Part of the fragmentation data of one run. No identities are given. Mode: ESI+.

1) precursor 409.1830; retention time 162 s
**OTHER PEAKS, <20%** 84.0446	84.0826	86.0932	98.9806	109.0661	131.8756	132.0824	134.0705	139.0073	159.0854	194.1189	196.1333	205.1117	212.1313	230.1403	231.1414	240.1253	245.1328	245.1843	246.1514	255.0839	269.0191	270.2316	277.1988	323.1979	324.1967	349.1837	371.2190	372.2312	389.2321	390.2311	391.2280	407.1110
**MAIN PEAKS, >20%** 407.1889	407.2366	409.1830

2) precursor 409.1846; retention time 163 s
**OTHER PEAKS, <20%** 84.0777	86.0932	230.1419	323.2016	349.1851	350.1879	353.2161	371.2185	389.2329
**MAIN PEAKS, >20%** 407.1889	409.1858

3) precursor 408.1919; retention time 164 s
**OTHER PEAKS, <20%** 84.0802	140.1125	164.1077	165.0979	169.0710	195.9129	210.1147	212.1259	218.1527	218.1845	230.1378	231.1441	242.1099	245.1862	245.7643	246.1514	247.1488	258.1353	261.0584	263.1730	292.1534	303.1508	309.1801	310.1884	323.1991	324.2054	349.1458	350.1827	351.1955	353.2064	389.2273	390.2318
**MAIN PEAKS, >20%** 349.1837	371.2176	406.2346	408.1912

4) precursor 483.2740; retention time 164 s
**OTHER PEAKS, <20%** 88.0207	97.0614	124.0740	125.0053	126.0430	139.0943	141.0494	147.1079	156.0800	157.1368	158.1349	190.0630	195.0751	210.1609	213.0990	224.1833	236.0976	270.1620	280.1265	282.0908	283.0983	299.1985	323.0833	329.1458	333.1743	360.2419	411.1090	418.4812	450.1844	466.1842	481.2564
**MAIN PEAKS, >20%** 138.0921	188.0497	327.1483	328.1504	483.2750

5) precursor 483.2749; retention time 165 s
**OTHER PEAKS, <20%** 124.0756	125.0778	141.0481	143.0612	154.1367	155.0691	156.0756	157.1349	163.0369	181.0181	183.1537	189.0530	190.0671	198.1267	210.1605	218.1158	222.1615	236.1013	239.1431	267.2103	283.0963	295.3247	298.7896	299.1871	312.0843	328.1482	329.1591	335.1427	392.1652	446.2195	481.2539
**MAIN PEAKS, >20%** 138.0904	188.0493	282.0890	327.1474	483.2764

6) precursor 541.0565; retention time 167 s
**OTHER PEAKS, <20%** 92.0498	108.0447	116.0264	133.9186	157.0149	158.0152	177.9764	227.1056	272.0331	273.0295	539.2596
**MAIN PEAKS, >20%** 156.0113	271.0324

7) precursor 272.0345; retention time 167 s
**OTHER PEAKS, <20%** 92.0486	93.0527	108.0444	109.0477	116.0277	157.0136	158.0080	272.0335
**MAIN PEAKS, >20%** 156.0115

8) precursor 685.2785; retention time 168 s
**OTHER PEAKS, <20%** 89.0591	90.0634	134.0854	156.0112	157.0186	159.9054	177.1134	221.1363	264.0903	271.0312	272.0359	273.0303	273.2156	317.0559	327.1997	371.2204	400.8755	415.1826	415.2009	416.2603	417.2246	417.2582	534.2290	602.2900
**MAIN PEAKS, >20%** 133.0854	415.2538

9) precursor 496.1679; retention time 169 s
**OTHER PEAKS, <20%** 136.0767	138.0874	145.0191	147.0565	169.0567	170.0685	194.0296	195.0626	196.0434	203.0849	207.0530	215.1332	224.0933	233.0719	249.0674	249.1382	251.0833	267.1279	270.0920	312.0822	313.0962	315.0809	316.1490	317.1449	405.1163	409.1849	450.1674
**MAIN PEAKS, >20%** 130.0569	131.0634	137.0834	223.0900	268.1489	280.1119	315.1490	453.1977	496.1689

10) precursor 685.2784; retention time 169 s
**OTHER PEAKS, <20%** 131.0660	134.0900	151.1057	156.0084	169.0579	185.0495	195.1273	197.1316	207.1257	223.1199	226.1511	271.1237	271.1723	271.9408	272.0324	285.1355	319.0124	392.1785	416.2513	417.2564	421.1287	464.1459	519.9957	538.1317	541.2001	566.2215	578.1981	579.0665	592.4514	625.2138	672.2787	681.2294
**MAIN PEAKS, >20%** 89.0577	133.0861	271.0329	415.2524

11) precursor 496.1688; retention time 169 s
**OTHER PEAKS, <20%** 117.0482	124.0741	125.0056	126.0108	130.0561	131.0646	132.0624	136.0767	139.0911	161.0736	170.0639	176.0470	196.0448	203.0837	215.1132	267.1430	269.1540	278.0945	280.1096	284.1440	312.0870	313.0873	317.1442	437.2370	449.1676	449.1987	450.1789	451.1727	453.1982
**MAIN PEAKS, >20%** 137.0838	138.0878	223.0894	268.1493	315.1481	316.1521	496.1674

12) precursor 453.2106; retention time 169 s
**OTHER PEAKS, <20%** 393.2085	394.2148	453.2122
**MAIN PEAKS, >20%** 451.2152

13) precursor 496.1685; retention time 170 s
**OTHER PEAKS, <20%** 124.0781	130.0554	131.0644	136.0758	138.0901	170.0623	176.0468	177.1029	194.0303	195.0603	196.0420	203.0815	204.0895	215.1223	217.0957	223.0901	224.0956	225.1024	248.1419	267.1447	269.1523	270.0934	280.1133	284.1411	312.0830	313.0930	314.0912	316.1511	317.1483	449.1676	450.1788	453.1927
**MAIN PEAKS, >20%** 137.0837	268.1476	315.1483	496.1686

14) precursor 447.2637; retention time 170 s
**OTHER PEAKS, <20%** 87.0433	89.0584	94.0731	105.0437	124.0778	131.0708	139.0199	147.0649	149.0610	175.0821	184.0781	191.0928	219.1257	227.1762	235.1311	236.1239	238.0379	251.1514	256.9869	297.1537	334.2490	341.1826	345.1757	352.6822	383.2369	393.2144	394.2188	402.4852	403.0075	411.2137	447.2618
**MAIN PEAKS, >20%** 103.0404	133.0845	177.1107	429.2336	430.2310

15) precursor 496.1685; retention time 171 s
**OTHER PEAKS, <20%** 95.0493	125.0059	130.0541	136.0783	138.0894	145.0419	176.0487	194.0277	195.0575	196.0431	203.0841	215.1243	217.0975	223.0902	224.0922	225.0961	248.1394	269.1502	280.1122	281.1173	284.1444	312.0824	313.0889	316.1536	317.1431	318.1066	449.1634	450.1723	451.1094	451.1800	452.1856
**MAIN PEAKS, >20%** 131.0634	137.0835	268.1480	315.1486	496.1675

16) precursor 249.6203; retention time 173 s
**OTHER PEAKS, <20%** 89.0628	109.0334	116.0377	128.0325	135.0926	137.1088	139.0502	141.0502	145.0156	147.9723	161.0641	163.0276	163.0609	174.0765	175.0077	175.0366	179.0434	179.1167	179.1646	180.0633	181.0453	182.0690	183.0692	185.0763	189.0365	194.1179	205.0897	205.1333	225.0661	235.0763	237.1034
**MAIN PEAKS, >20%** 207.0539	227.1027	233.0727

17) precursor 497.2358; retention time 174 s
**OTHER PEAKS, <20%** 123.1078	125.0699	137.0855	153.1452	167.1284	195.1107	215.1330	226.1129	234.0308	235.1576	241.0882	241.1041	253.1232	280.0792	281.1110	286.1706	306.1662	307.1543	316.1429	325.1322	327.1490	350.1350	350.2196	361.1395	364.1492	381.1840	388.9623	414.1397	415.7166	437.2398	449.1724	450.4770	494.1522	495.2406	495.3367
**MAIN PEAKS, >20%** 497.2353

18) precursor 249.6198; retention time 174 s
**OTHER PEAKS, <20%** 84.0424	115.0049	125.0047	126.0432	138.0463	139.0502	139.0980	141.0511	147.0184	152.0603	174.0744	181.0387	191.0249	196.0857	205.0331	215.0674	218.1029	224.1078	225.0667	227.1566	230.0732	234.0768	236.1054
**MAIN PEAKS, >20%** 145.0176	161.0661	163.0284	183.0777	189.0440	205.0890	207.0521	227.1027	233.0709

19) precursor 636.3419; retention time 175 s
**OTHER PEAKS, <20%** 86.0956	98.0854	171.1177	181.0899	183.1508	195.1134	209.0918	211.1421	213.1285	251.0922	261.1636	274.9913	296.1544	315.6669	317.1769	335.1125	379.1663	397.0641	419.2341	420.2286	425.1771	427.2582	428.2591	430.1740	466.1826	482.2660	518.2844	618.3393	619.1241	634.3155	634.3547
**MAIN PEAKS, >20%** 217.1166	314.1696	315.1729	617.3305	636.3445

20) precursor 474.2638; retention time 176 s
**OTHER PEAKS, <20%** 87.0432	103.0382	103.0737	131.0687	134.0889	147.0633	163.0945	175.0990	177.1113	178.1176	191.0914	221.1383	235.1173	239.1485	251.1492	265.1656	266.1647	279.1406	283.1705	309.1905	353.2242	354.2213	371.2299	397.2386	415.2486	459.1619	460.2356	460.2858	474.2643
**MAIN PEAKS, >20%** 89.0595	133.0852	459.2797

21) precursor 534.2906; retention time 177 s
**OTHER PEAKS, <20%** 86.0943	87.0966	112.0840	116.0720	117.0588	126.0878	133.0986	170.0440	171.1152	181.1012	197.8235	203.0775	206.0913	209.0922	214.1250	215.1452	230.2875	276.1630	278.1808	297.0420	326.2050	328.2122	329.9699	347.0978	359.1014	370.1441	389.2051	391.1956	405.2199	419.2290	438.1369	447.1798	460.1651	532.7125
**MAIN PEAKS, >20%** 213.1227	534.2927

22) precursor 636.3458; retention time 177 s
**OTHER PEAKS, <20%** 86.0957	147.0974	163.0245	167.1190	171.8112	182.0704	201.1154	204.0836	209.0877	239.0935	268.1629	295.1974	322.1758	344.1438	385.1255	388.8928	391.2477	401.1372	419.2264	427.2488	428.2740	457.2024	464.9442	488.3151	529.0602	530.1811	550.7599	562.5399	599.3196	605.2285	618.3300	633.2349
**MAIN PEAKS, >20%** 217.1201	314.1715	315.1766	636.3420

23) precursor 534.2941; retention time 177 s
**OTHER PEAKS, <20%** 86.0968	159.0906	162.0653	181.0949	202.0443	209.0977	211.1372	215.1170	227.1430	230.1089	238.0365	247.1080	315.1505	326.1789	326.2114	328.1038	358.2466	363.1671	390.8008	391.2076	391.2372	397.7940	422.2314	434.1032	451.2193	456.1634	486.0736	487.2054	511.7155	512.2094	513.7136	528.4072	532.1586	532.6838
**MAIN PEAKS, >20%** 213.1248	534.2969

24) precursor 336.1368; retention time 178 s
**OTHER PEAKS, <20%** 86.0936	96.0945	123.9673	127.0889	130.0640	138.0560	151.1096	152.0709	152.1250	159.0831	160.0679	165.1206	169.0761	176.0893	185.0199	193.1380	197.0994	213.0781	223.0325	228.1770	241.1593	248.8864	250.8157	256.1627	271.0088	273.0782	277.1519	299.1694	305.1634	309.1275	317.1035	324.1364	332.1654
**MAIN PEAKS, >20%** 125.0228	164.1206	336.1398

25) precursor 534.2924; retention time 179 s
**OTHER PEAKS, <20%** 119.0933	126.0224	150.1057	172.0734	197.0778	205.0145	209.0959	223.0500	231.1141	232.1376	256.0848	289.1326	300.9860	301.2027	302.1051	313.2108	327.2125	334.1666	391.2260	399.0546	417.2003	419.2229	420.2295	421.2399	452.1210	475.1946	503.3094	513.9448	516.2953	530.8842	532.2310
**MAIN PEAKS, >20%** 86.0976	213.1265	214.1265	326.2092	534.2970

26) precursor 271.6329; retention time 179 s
**OTHER PEAKS, <20%** 84.0796	89.0588	126.9351	130.0439	139.0494	145.0154	152.0596	164.0286	174.0713	183.0790	190.0425	215.0629	215.0866	225.0668	226.9094	229.0993	233.0371	240.1149	249.0649	250.1205	252.0787
**MAIN PEAKS, >20%** 161.0658	163.0289	189.0446	196.0859	205.0893	207.0552	227.0988	233.0670	249.1173	251.0790

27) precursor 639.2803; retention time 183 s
**OTHER PEAKS, <20%** 120.0814	147.0595	173.2125	176.1067	188.1465	189.0853	191.0511	192.0474	204.0793	217.1191	221.1294	222.0872	231.1167	233.1709	240.0972	246.1197	252.1301	262.1809	270.1435	283.1021	304.1306	315.1818	318.1454	344.0905	366.1164	369.1586	407.1264	456.1855	464.2099	474.2016	491.0287	508.1840	526.1832	554.1921	622.2752
**MAIN PEAKS, >20%** 639.2828

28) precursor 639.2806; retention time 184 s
**OTHER PEAKS, <20%** 120.0127	121.0871	131.1160	146.0265	171.0771	183.1198	188.1411	189.0894	213.1252	221.1257	249.1250	258.1090	270.1003	270.1500	300.0652	304.1339	314.1754	318.1435	343.1012	361.1214	366.1192	369.1588	371.0945	407.1330	434.1801	499.2110	509.1903	547.3361	554.1973	570.3172	571.3171	602.0278	603.2640
**MAIN PEAKS, >20%** 120.0819	569.3129	639.2844

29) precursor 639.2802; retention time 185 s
**OTHER PEAKS, <20%** 120.0807	131.1172	163.0535	171.0753	175.0881	176.1069	189.0846	191.0472	203.1211	213.1149	221.1300	233.1700	235.1091	240.0966	249.1264	250.0809	270.1493	304.1258	318.1418	338.1149	355.1658	361.1175	366.1135	391.1650	434.1823	456.1873	490.1868	508.1860	526.1968	547.3404	569.3156	570.3210	611.2827	621.2610	622.3657
**MAIN PEAKS, >20%** 639.2808

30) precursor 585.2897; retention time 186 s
**OTHER PEAKS, <20%** 340.1719	430.1346	515.1381	525.2843	526.2900	527.3000
**MAIN PEAKS, >20%** 583.2924	585.2863

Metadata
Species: Homo sapiens
Instrument: maXis
Study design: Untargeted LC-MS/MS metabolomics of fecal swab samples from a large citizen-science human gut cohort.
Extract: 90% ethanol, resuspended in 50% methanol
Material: feces
Clinical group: unhealthy (not otherwise specified)
Project: AmericanGut3K dataset
Tags: Fecal
